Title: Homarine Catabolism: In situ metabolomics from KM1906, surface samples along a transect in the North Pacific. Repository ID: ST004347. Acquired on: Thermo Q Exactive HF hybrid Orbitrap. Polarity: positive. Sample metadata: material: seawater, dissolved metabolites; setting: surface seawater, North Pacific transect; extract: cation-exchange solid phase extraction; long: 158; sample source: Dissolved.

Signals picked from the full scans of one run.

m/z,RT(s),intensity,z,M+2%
96.053,1301,3.2e4,-,-
536.166,1301,2.3e4,-,-
608.798,1301,2.1e4,-,-
568.786,1301,1.9e4,-,-
105.074,1301,1.8e4,-,-
411.056,1301,1.7e4,-,-
212.165,1302,1.6e4,-,-
151.112,1303,2.5e4,-,-
213.078,1303,1.7e4,-,-
586.820,1304,2.1e4,-,-
776.806,1304,1.9e4,-,-
255.116,1304,1.6e4,-,-
230.175,1304,1.6e4,-,-
746.798,1304,1.5e4,-,-
480.857,1305,2.3e4,-,-
171.102,1305,1.5e4,-,-
782.776,1306,2.1e4,-,-
110.061,1306,1.7e4,-,-
89.060,1306,1.7e4,-,-
156.138,1306,1.6e4,-,-
276.915,1306,1.8e4,-,-
266.915,1306,1.7e4,-,-
319.895,1306,1.7e4,-,-
128.107,1307,2.1e4,-,-
122.097,1307,1.6e4,-,-
186.149,1308,2.4e4,-,-
696.821,1308,2.2e4,-,-
808.799,1308,2.1e4,-,-
862.813,1308,2.0e4,-,-
777.799,1308,1.8e4,-,-
73.077,1308,1.6e4,-,-
620.824,1308,1.5e4,-,-
228.105,1309,2.2e4,-,-
752.806,1309,1.7e4,-,-
675.341,1310,2.0e4,-,-
143.107,1310,1.9e4,-,-
198.185,1310,1.8e4,-,-
297.922,1310,1.6e4,-,-
606.826,1310,1.5e4,-,-
219.983,1311,2.2e4,-,-
528.831,1311,2.0e4,-,-
570.810,1311,1.7e4,-,-
418.846,1311,1.5e4,-,-
842.804,1312,2.3e4,-,-
411.056,1312,1.8e4,-,-
754.781,1312,1.6e4,-,-
230.175,1312,1.5e4,-,-
341.886,1313,1.7e4,-,-
156.139,1314,2.0e4,-,-
528.854,1315,2.4e4,-,-
692.824,1315,2.2e4,-,-
693.816,1315,2.0e4,-,-
354.994,1315,1.7e4,-,-
71.050,1316,1.6e4,-,-
